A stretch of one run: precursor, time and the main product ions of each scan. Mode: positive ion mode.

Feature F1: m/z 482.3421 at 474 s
- Intense [above 50% of base peak]: 311.2947
- Moderate [10-50%]: 312.2990
- Faint [below 10%]: 89.0594 95.0869 123.1163 133.0849 144.0769 151.1497 166.0873 177.1131 188.1062 210.1136 232.1284 243.1617 265.2562 267.2718 311.8873 313.2946 377.2096 378.2186 480.2992 480.8027

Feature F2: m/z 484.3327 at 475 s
- Intense [above 50% of base peak]: 311.2951
- Moderate [10-50%]: 267.2695 312.2982
- Faint [below 10%]: 81.0692 85.1007 89.0577 109.1035 133.0840 141.1644 144.0753 166.0848 188.1016 210.1186 254.1410 313.2981 481.2636 482.2640

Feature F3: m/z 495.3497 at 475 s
- Intense [above 50% of base peak]: 311.2951
- Moderate [10-50%]: 89.0593 133.0867 177.1118 312.2983
- Faint [below 10%]: 87.0434 221.1384 267.2687 313.3013

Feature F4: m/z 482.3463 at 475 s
- Intense [above 50% of base peak]: 311.2944
- Moderate [10-50%]: 312.2992
- Faint [below 10%]: 85.0993 89.0611 95.0862 97.0991 109.0996 133.0859 188.1036 210.1198 267.2696 313.3008

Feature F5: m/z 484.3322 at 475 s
- Intense [above 50% of base peak]: 311.2950
- Moderate [10-50%]: 312.2988
- Faint [below 10%]: 89.0589 95.0848 97.1022 133.0869 144.0737 166.0901 173.1536 177.1122 188.1052 267.2713 268.2741 313.3039 481.3562

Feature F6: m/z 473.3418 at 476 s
- Intense [above 50% of base peak]: 311.2947
- Moderate [10-50%]: 89.0586 133.0862 312.2976
- Faint [below 10%]: 81.0690 85.1006 87.0428 95.0844 155.1001 177.1132 221.1374 265.1651 267.2692 313.3001 340.2179

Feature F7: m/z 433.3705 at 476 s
- Intense [above 50% of base peak]: 151.0752
- Moderate [10-50%]: 152.0801 154.1231 191.1057
- Faint [below 10%]: 98.9815 99.1213 123.0855 150.0619 153.0611 153.0838 171.1336 176.0892 177.0923 205.1217 227.2156 267.1694 279.2785 415.3551 416.3650 433.3645

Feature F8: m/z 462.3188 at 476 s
- Intense [above 50% of base peak]: 311.2950
- Moderate [10-50%]: 89.0588 97.1012 133.0844 312.2978
- Faint [below 10%]: 81.0691 85.1011 90.0652 95.0798 99.1175 109.1000 111.1174 117.0882 123.1137 151.0996 166.0896 171.1370 177.1157 188.1060 219.1385 227.2009 232.1308 239.1574 249.2614 250.2577 254.1433 267.2674 299.0899 309.2794 313.2990 318.1895 327.1939 333.1932 334.1870 427.2724 460.3026

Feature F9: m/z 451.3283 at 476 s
- Intense [above 50% of base peak]: 311.2963
- Moderate [10-50%]: 89.0594 133.0847 177.1140 312.2963
- Faint [below 10%]: 83.0852 85.1002 87.0425 109.1010 155.0989 221.1383 267.2677

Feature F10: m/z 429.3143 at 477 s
- Intense [above 50% of base peak]: 311.2937
- Moderate [10-50%]: 89.0588 95.0846 133.0864 134.0888 171.1368 177.1117 312.2964
- Faint [below 10%]: 80.0570 81.0706 83.0828 84.0777 85.1011 87.0438 90.0615 107.0708 109.1012 121.8324 125.0986 131.0719 151.1523 155.0989 171.0365 178.1138 184.1774 205.0994 221.1334 227.1996 233.2249 244.2747 267.2711 313.2998 363.1145 367.3257 426.7787 427.3858

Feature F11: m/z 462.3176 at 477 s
- Intense [above 50% of base peak]: 283.2647 311.2933
- Moderate [10-50%]: 89.0596 227.2031 267.2752 284.2636
- Faint [below 10%]: 95.0877 97.1028 109.1033 133.0864 134.0916 144.0639 152.1521 168.0628 177.1200 178.1216 184.1148 187.0780 195.1265 204.0892 210.1127 221.1555 223.1557 228.2064 239.1584 283.3500 291.2348 301.0594 310.3217 312.3125 313.3058 319.2586 419.3797 421.2423 427.2385 442.3432

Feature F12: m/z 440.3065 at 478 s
- Intense [above 50% of base peak]: 311.2963
- Moderate [10-50%]: 89.0581 95.0847 109.0975 123.1188 124.1237 125.1282 154.1207 196.1282 267.2697 312.2905 406.3158 438.3972
- Faint [below 10%]: 111.1163 133.0878 155.1299 164.1374 166.0910 235.1118 263.8015 341.2108 353.2392 367.7046

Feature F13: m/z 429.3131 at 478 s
- Intense [above 50% of base peak]: 89.0586 311.2948
- Moderate [10-50%]: 133.0858 177.1134 312.2996
- Faint [below 10%]: 87.0486 95.0838 109.1050 117.0889 123.1133 127.0805 127.1090 134.0906 147.1170 156.1730 171.1357 178.1135 199.1406 221.1437 227.2024 228.1918 229.2088 267.2705 268.2869 283.1677 311.2401 313.3041 327.2054 371.2296 413.1585 426.7693 427.2480 427.2833 427.3598 427.4147 427.7875

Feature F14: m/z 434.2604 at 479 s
- Intense [above 50% of base peak]: 98.9836 154.1220
- Moderate [10-50%]: 227.1999 283.2638 311.2953 434.2651
- Faint [below 10%]: 172.1378 195.1029 198.9901 205.0124 222.0282 242.9344 267.1632 288.0649 335.1019 338.0981 374.7986 384.3935

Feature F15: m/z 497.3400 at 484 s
- Intense [above 50% of base peak]: 497.3429
- Moderate [10-50%]: 311.2950
- Faint [below 10%]: 111.1174 121.1052 155.0154 161.1336 198.1481 209.1573 216.9272 246.1185 303.2254 307.2238 322.2037 439.3504 481.3326 494.5610

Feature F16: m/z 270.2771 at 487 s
- Intense [above 50% of base peak]: 270.2804
- Moderate [10-50%]: 84.0789
- Faint [below 10%]: 83.0845 85.0995 146.1551 251.1003 252.2675

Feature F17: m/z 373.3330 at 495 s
- Intense [above 50% of base peak]: 311.2947
- Moderate [10-50%]: 85.1017 312.2953
- Faint [below 10%]: 89.0578 189.1629 225.0494 267.2757 268.9764 286.1735 298.2847 301.0535 303.2852 307.6961 309.3147 310.0870 311.0821 328.3318 356.0691 357.0667 371.2342

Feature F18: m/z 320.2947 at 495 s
- Intense [above 50% of base peak]: 320.2973
- Moderate [10-50%]: 138.1279 166.1242 167.1237
- Faint [below 10%]: 137.0932 154.1151 171.1391 180.1386 292.2956

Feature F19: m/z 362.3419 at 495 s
- Intense [above 50% of base peak]: 136.1202 145.0949 161.0989 161.9850 193.1577 195.1220 205.1586 218.9045 251.1684 306.2834 334.3440 360.3654

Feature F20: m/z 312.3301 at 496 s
- Intense [above 50% of base peak]: 312.3289
- Faint [below 10%]: 172.0024 177.1095 216.9965 251.1662 266.1938 269.2997 275.1964 294.1929 296.1725 296.3259 310.3222

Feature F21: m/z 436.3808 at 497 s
- Intense [above 50% of base peak]: 98.9847
- Moderate [10-50%]: 154.1225 267.1638 418.3634 436.3793
- Faint [below 10%]: 99.0790 100.9883 112.1158 116.9746 116.9966 133.0884 152.1077 155.1238 205.0925 229.1677 270.1019 283.1638 299.2812 312.3045 331.2405 345.0596 352.2899 357.2269 376.3623 389.1046 403.3549 419.3017 434.2859

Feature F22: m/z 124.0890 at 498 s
- Intense [above 50% of base peak]: 124.0869
- Moderate [10-50%]: 97.5762

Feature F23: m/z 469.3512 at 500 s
- Intense [above 50% of base peak]: 469.3509
- Moderate [10-50%]: 111.1161 351.3267
- Faint [below 10%]: 85.0319 97.1005 135.1107 162.9057 231.0562 236.0982 240.1540 253.2041 259.2474 289.2456 291.3019 297.2392 368.3507 410.3369 449.3785 449.6591 451.4535 453.4051 466.3622 467.2889 467.4221 467.4555 467.8426

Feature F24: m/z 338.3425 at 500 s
- Intense [above 50% of base peak]: 338.3437
- Moderate [10-50%]: 114.0888 121.1021 128.1113 321.3092
- Faint [below 10%]: 85.0981 97.0987 99.0779 100.0761 111.1181 125.1315 126.1307 142.0793 211.1501 213.1748 251.2246 282.2810 296.3315 301.2907 304.3124 322.3050 336.2699

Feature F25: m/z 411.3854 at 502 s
- Intense [above 50% of base peak]: 109.1009
- Moderate [10-50%]: 95.0872 97.1017 123.1146 127.1131 191.1107 409.3106 411.3806
- Faint [below 10%]: 81.0707 123.0819 129.0901 135.1221 151.0759 244.2032 267.2683 283.2440 283.2669 365.2957 388.8531 393.3712 396.3712

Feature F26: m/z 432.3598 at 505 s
- Intense [above 50% of base peak]: 191.1069 432.3571
- Moderate [10-50%]: 98.9840 151.0742 164.0841 189.0899 190.0963 192.1115
- Faint [below 10%]: 81.0708 135.0830 137.0587 138.0574 147.0511 149.1283 150.0681 152.0837 153.0872 154.0693 161.1407 163.1123 165.0544 173.0968 173.1298 175.0752 190.9122 203.1021 205.1263 212.2630 214.9837 218.1278 221.2263 229.0009 285.1002 325.3132 414.3503 415.3547

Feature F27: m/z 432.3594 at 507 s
- Intense [above 50% of base peak]: 191.1064 432.3585
- Moderate [10-50%]: 98.9839 151.0777 164.0834 189.0895 192.1105 414.3580
- Faint [below 10%]: 81.0704 83.0871 85.1027 109.0998 121.0618 123.1221 135.0790 136.0866 138.0687 138.1355 149.0617 152.0840 153.0604 163.0750 164.1157 165.0944 173.0981 175.0815 176.0829 177.0890 190.0937 204.1152 217.1215 231.1381 281.2846 325.3142 415.3582 416.3541

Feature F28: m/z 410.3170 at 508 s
- Intense [above 50% of base peak]: 151.0749 410.3150
- Moderate [10-50%]: 107.0858 150.0696 152.0804 189.0903 190.0992 191.1065 203.1007 273.1916
- Faint [below 10%]: 83.0838 95.0833 109.0979 125.1361 137.0672 137.1312 147.1145 152.1546 163.0729 167.0995 172.1400 176.1575 185.0716 192.1102 205.1187 217.1959 231.1339 244.2125 259.1699 272.1725 291.3109 327.2334 351.3244 353.2386 368.2803 408.3315

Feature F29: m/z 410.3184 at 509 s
- Intense [above 50% of base peak]: 410.3185
- Moderate [10-50%]: 151.0749 189.0912 191.1097 206.1301
- Faint [below 10%]: 81.0687 109.1008 121.1018 133.1019 135.0795 145.1035 150.0678 151.1516 152.0790 163.1501 164.1563 165.0884 190.0942 191.1781 201.1323 203.1052 203.1814 205.1248 217.1176 218.1336 219.1354 229.1223 231.1450 232.1450 257.1559 259.2404 273.1826 274.1892 353.2470 395.3133 408.3062

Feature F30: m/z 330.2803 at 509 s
- Intense [above 50% of base peak]: 330.2800
- Moderate [10-50%]: 314.2501
- Faint [below 10%]: 167.0793 182.0968 216.1324 231.1182 244.1677 271.2377 284.2010 286.8555 299.2244 300.2295 315.2560 328.2893

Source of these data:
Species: Homo sapiens
Mass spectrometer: maXis impact HD
Sample: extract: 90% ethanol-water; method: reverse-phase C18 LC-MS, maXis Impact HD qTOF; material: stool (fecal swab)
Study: American Gut Phase 1 - Metabolomics
Tags: human, stool, fecal, metabolome
